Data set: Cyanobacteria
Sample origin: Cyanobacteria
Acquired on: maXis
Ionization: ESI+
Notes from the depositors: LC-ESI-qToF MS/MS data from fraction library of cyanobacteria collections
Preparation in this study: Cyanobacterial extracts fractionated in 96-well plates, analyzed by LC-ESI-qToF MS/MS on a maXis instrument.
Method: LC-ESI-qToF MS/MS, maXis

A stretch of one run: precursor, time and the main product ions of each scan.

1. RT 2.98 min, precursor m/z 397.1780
very strong (> 70 %): 177.092, 313.098, 359.140, 360.697, 395.156. strong (30–70 %): 176.092, 187.099, 235.097, 261.126, 309.116.

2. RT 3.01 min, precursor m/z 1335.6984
very strong (> 70 %): 679.377. strong (30–70 %): 680.380. medium (10–30 %): 429.186, 681.378. weak (≤ 10 %): 189.142, 474.926, 579.104, 657.370, 771.421, 1027.755.

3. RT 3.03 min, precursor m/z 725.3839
very strong (> 70 %): 580.301, 681.391. strong (30–70 %): 145.102, 352.153, 361.151, 365.189, 439.162, 508.286, 579.304, 723.408.

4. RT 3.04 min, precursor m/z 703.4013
very strong (> 70 %): 475.293. strong (30–70 %): 187.145, 215.139, 328.224, 476.299, 558.329. medium (10–30 %): 231.113, 376.220, 381.209, 559.329.

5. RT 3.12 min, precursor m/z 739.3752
very strong (> 70 %): 381.202. strong (30–70 %): 382.203. medium (10–30 %): 736.458, 737.361, 737.403. weak (≤ 10 %): 207.108, 243.098, 383.213, 551.313, 736.373.

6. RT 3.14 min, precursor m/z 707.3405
very strong (> 70 %): 705.392. strong (30–70 %): 349.201, 381.200, 608.307, 663.336. medium (10–30 %): 351.222, 360.181, 429.244, 565.302, 687.365.

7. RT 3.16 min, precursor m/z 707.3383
very strong (> 70 %): 608.303, 609.304. strong (30–70 %): 136.976, 313.170, 373.161, 479.256, 590.288, 664.362, 705.394. medium (10–30 %): 359.181.

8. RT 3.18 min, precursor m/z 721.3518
very strong (> 70 %): 622.323. strong (30–70 %): 239.138, 493.286, 495.241, 604.314, 623.319, 719.375, 719.445. medium (10–30 %): 121.067, 601.202.

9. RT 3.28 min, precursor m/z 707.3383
very strong (> 70 %): 608.306. strong (30–70 %): 609.307. medium (10–30 %): 479.261, 562.299, 564.283, 565.293, 590.298, 611.313, 664.367, 705.389.

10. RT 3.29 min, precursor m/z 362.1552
very strong (> 70 %): 139.044, 163.107, 166.142, 174.086, 211.155, 239.109, 259.137, 270.144, 319.659, 344.129.

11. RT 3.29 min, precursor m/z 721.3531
very strong (> 70 %): 622.324. strong (30–70 %): 346.209, 493.279, 623.327. medium (10–30 %): 243.139, 362.167, 523.292, 578.287, 604.308, 677.367.

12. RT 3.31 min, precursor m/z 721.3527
very strong (> 70 %): 622.322. strong (30–70 %): 493.277, 578.302, 623.331, 677.367. medium (10–30 %): 346.212, 576.310, 604.309, 624.318, 719.377.

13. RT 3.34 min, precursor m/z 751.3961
very strong (> 70 %): 624.373. medium (10–30 %): 349.200, 354.165, 370.676, 625.381, 707.416. weak (≤ 10 %): 349.153, 530.692, 735.409, 749.440.

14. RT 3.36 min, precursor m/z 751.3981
very strong (> 70 %): 624.375. strong (30–70 %): 350.202, 424.224, 608.322, 625.376, 709.397, 749.345. medium (10–30 %): 173.128, 428.180, 626.390.

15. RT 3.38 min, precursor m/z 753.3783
very strong (> 70 %): 624.372, 751.427. strong (30–70 %): 221.139, 230.044, 350.209, 357.169, 422.238, 608.299, 609.302, 750.286.

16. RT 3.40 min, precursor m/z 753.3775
very strong (> 70 %): 751.435. strong (30–70 %): 624.369, 709.389. medium (10–30 %): 235.115, 315.103, 357.175, 405.188, 512.294, 707.394, 749.412.

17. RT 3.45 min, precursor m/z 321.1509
very strong (> 70 %): 162.975, 240.988. medium (10–30 %): 163.979, 180.984, 241.989, 242.990, 244.984, 289.145. weak (≤ 10 %): 164.970, 275.199.

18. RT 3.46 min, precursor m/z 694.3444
very strong (> 70 %): 691.377, 692.368. strong (30–70 %): 168.124, 412.218, 525.305, 551.288, 596.352. medium (10–30 %): 136.972, 155.117, 601.768.

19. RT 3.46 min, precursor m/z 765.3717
very strong (> 70 %): 363.215, 408.181, 421.233, 569.023, 592.373, 606.309, 763.272. strong (30–70 %): 223.151, 412.763, 763.492.

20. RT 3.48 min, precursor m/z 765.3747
very strong (> 70 %): 421.241, 422.238. strong (30–70 %): 97.065, 349.212, 362.695, 434.223, 507.258, 509.260, 545.228, 592.304.

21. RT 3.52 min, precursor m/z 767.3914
very strong (> 70 %): 765.419. strong (30–70 %): 408.175. medium (10–30 %): 483.259, 511.297, 592.312, 594.316, 620.305, 622.312, 624.370, 723.397.

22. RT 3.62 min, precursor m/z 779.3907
very strong (> 70 %): 376.221, 524.292, 634.323. strong (30–70 %): 377.228, 422.231, 461.251, 511.290, 548.252, 635.313, 751.428.

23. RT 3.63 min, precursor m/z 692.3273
very strong (> 70 %): 593.290, 594.303. strong (30–70 %): 163.112, 318.191, 355.687, 464.250, 523.263, 552.328, 690.398, 690.441.

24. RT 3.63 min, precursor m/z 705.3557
very strong (> 70 %): 461.230, 606.329, 608.299, 703.346. strong (30–70 %): 163.079, 308.095, 315.160, 607.314, 622.357, 703.404.

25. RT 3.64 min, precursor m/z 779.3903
very strong (> 70 %): 634.315. strong (30–70 %): 398.208, 404.211, 483.250, 511.285, 606.327, 624.369, 635.325, 652.337, 681.323.

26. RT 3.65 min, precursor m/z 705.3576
very strong (> 70 %): 606.320, 607.334. strong (30–70 %): 278.168, 477.281, 523.247, 622.310, 702.359, 703.323, 703.368, 703.403.

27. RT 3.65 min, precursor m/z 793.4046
very strong (> 70 %): 448.239, 648.333. strong (30–70 %): 126.085, 278.180, 398.995, 399.269, 477.253, 620.339, 661.319, 790.367.

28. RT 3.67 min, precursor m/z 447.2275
very strong (> 70 %): 133.100, 141.954, 168.951, 214.921, 243.107, 277.096, 281.065, 281.109, 304.920, 412.205.

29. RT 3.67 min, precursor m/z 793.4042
very strong (> 70 %): 181.127, 355.191, 537.295, 622.353, 750.890, 791.402. strong (30–70 %): 259.126, 352.847, 618.343, 750.268.

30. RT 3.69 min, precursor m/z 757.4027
very strong (> 70 %): 529.302. strong (30–70 %): 269.148, 297.145, 382.234, 530.306, 757.406. medium (10–30 %): 241.156, 270.152, 287.164, 612.345.

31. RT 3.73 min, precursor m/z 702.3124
very strong (> 70 %): 606.328. strong (30–70 %): 289.148, 330.208, 523.282, 562.335, 607.316, 622.341, 678.401. medium (10–30 %): 542.745, 593.353.

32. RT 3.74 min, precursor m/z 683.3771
very strong (> 70 %): 213.160, 680.362, 681.370. strong (30–70 %): 155.119, 195.150, 223.144, 241.154, 336.234. medium (10–30 %): 395.263, 655.419.

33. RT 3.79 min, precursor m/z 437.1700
very strong (> 70 %): 435.226. strong (30–70 %): 188.073, 219.100, 301.172, 303.137, 341.218, 362.169, 366.176, 434.205, 434.729.

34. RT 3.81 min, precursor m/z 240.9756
very strong (> 70 %): 162.974. medium (10–30 %): 180.982, 239.059, 239.168. weak (≤ 10 %): 158.068, 162.044, 164.971, 185.064, 200.079, 200.931.

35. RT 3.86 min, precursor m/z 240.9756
very strong (> 70 %): 162.975. medium (10–30 %): 164.973, 180.985. weak (≤ 10 %): 128.950, 134.939, 168.067, 171.061, 205.130, 220.137, 229.109.

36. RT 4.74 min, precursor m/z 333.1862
very strong (> 70 %): 331.184. strong (30–70 %): 141.893, 149.099, 155.092, 158.118, 173.131, 235.129, 251.054, 258.119, 297.186.

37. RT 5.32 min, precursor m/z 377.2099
very strong (> 70 %): 375.249. strong (30–70 %): 187.075, 219.046, 223.131, 284.161, 319.194, 374.251, 375.210. medium (10–30 %): 273.988, 315.079.

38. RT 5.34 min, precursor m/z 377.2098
very strong (> 70 %): 375.256. strong (30–70 %): 375.214. medium (10–30 %): 105.909, 135.118, 211.103, 261.182, 317.173, 331.895, 361.235, 374.254.

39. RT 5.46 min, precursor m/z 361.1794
very strong (> 70 %): 359.218. strong (30–70 %): 93.070, 128.073, 219.937, 270.146, 282.912, 300.158, 300.210, 307.128, 315.009.

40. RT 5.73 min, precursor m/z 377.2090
very strong (> 70 %): 145.108, 225.110, 375.214. strong (30–70 %): 235.131, 237.152, 246.252, 299.930, 349.183, 365.007, 375.280.

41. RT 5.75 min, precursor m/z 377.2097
very strong (> 70 %): 225.113, 261.145. strong (30–70 %): 151.081, 190.038, 218.117, 226.120, 245.101, 295.168, 345.696, 375.216.

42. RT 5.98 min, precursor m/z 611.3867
very strong (> 70 %): 317.208. strong (30–70 %): 318.213. medium (10–30 %): 611.383. weak (≤ 10 %): 119.085, 151.074, 189.093, 219.103, 271.201, 326.870, 513.563.

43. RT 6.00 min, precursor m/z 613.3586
very strong (> 70 %): 317.208. medium (10–30 %): 318.213, 319.215. weak (≤ 10 %): 105.077, 121.103, 145.065, 231.105, 267.088, 316.866, 323.149.

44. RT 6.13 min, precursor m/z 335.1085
very strong (> 70 %): 246.158, 258.276. strong (30–70 %): 220.939, 333.196. medium (10–30 %): 197.971, 200.097, 205.121, 216.067, 241.163, 275.129.

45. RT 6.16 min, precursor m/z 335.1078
very strong (> 70 %): 246.159. strong (30–70 %): 247.161, 333.202. medium (10–30 %): 137.059, 165.088, 205.124, 213.111, 229.155, 278.148. weak (≤ 10 %): 180.120.

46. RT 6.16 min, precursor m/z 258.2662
very strong (> 70 %): 256.300. strong (30–70 %): 115.076, 129.086, 140.918, 169.120, 179.964, 189.126, 196.083, 240.271, 243.177.

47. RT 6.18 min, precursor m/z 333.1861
very strong (> 70 %): 246.160. medium (10–30 %): 205.121, 247.164. weak (≤ 10 %): 165.090, 181.085, 209.115, 261.145, 263.161, 278.149, 279.148.

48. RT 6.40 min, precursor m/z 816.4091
very strong (> 70 %): 453.203, 708.347. strong (30–70 %): 355.230, 358.128, 514.307, 542.846, 609.390, 611.376, 741.405, 802.760.

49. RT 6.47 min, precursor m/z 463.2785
very strong (> 70 %): 134.097, 242.984, 249.110, 262.992, 324.897, 384.165, 402.238, 419.140, 444.657, 447.721.

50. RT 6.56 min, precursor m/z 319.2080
very strong (> 70 %): 317.207. strong (30–70 %): 85.967, 91.023, 135.051, 143.036, 167.110, 239.177, 266.152, 280.903, 291.964.

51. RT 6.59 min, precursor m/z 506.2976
very strong (> 70 %): 120.989, 171.075, 229.119, 271.064, 326.895, 343.886, 371.173, 381.188, 459.229, 467.368.

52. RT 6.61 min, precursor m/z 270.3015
very strong (> 70 %): 113.135, 123.117, 125.095, 171.084, 190.981, 213.169, 241.098, 251.202, 253.215, 255.209.

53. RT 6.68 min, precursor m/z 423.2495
very strong (> 70 %): 279.158, 281.172. strong (30–70 %): 280.166. medium (10–30 %): 110.037, 123.042, 237.151, 282.176. weak (≤ 10 %): 109.024, 273.800, 388.166.

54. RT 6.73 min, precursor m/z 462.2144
very strong (> 70 %): 184.002, 270.114, 278.858, 296.144, 386.208, 393.832, 413.702, 446.799, 459.327, 460.266.

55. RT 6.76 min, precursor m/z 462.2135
very strong (> 70 %): 161.138, 215.065, 265.107, 269.176, 346.170, 379.166, 385.180, 402.059, 415.173, 433.191.

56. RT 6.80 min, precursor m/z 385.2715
very strong (> 70 %): 207.142, 228.018, 263.835, 313.195, 327.136, 331.890, 383.312. strong (30–70 %): 203.143, 226.916, 297.818.

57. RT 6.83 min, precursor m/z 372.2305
very strong (> 70 %): 274.875, 336.146. strong (30–70 %): 107.085, 111.114, 123.119, 135.046, 181.084, 186.929, 205.091, 302.006.

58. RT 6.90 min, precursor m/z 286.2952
very strong (> 70 %): 284.299. strong (30–70 %): 170.019, 193.057, 202.027, 213.073, 220.933, 248.245, 254.125, 256.124, 284.336.

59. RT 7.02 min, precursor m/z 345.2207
very strong (> 70 %): 275.143, 343.223. strong (30–70 %): 149.126, 158.938, 171.106, 173.134, 181.034, 223.039, 250.134, 299.012.

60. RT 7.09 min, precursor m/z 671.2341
very strong (> 70 %): 345.240. strong (30–70 %): 346.244. medium (10–30 %): 347.247, 348.279, 483.206, 563.206, 568.254, 584.258, 593.241, 653.259.
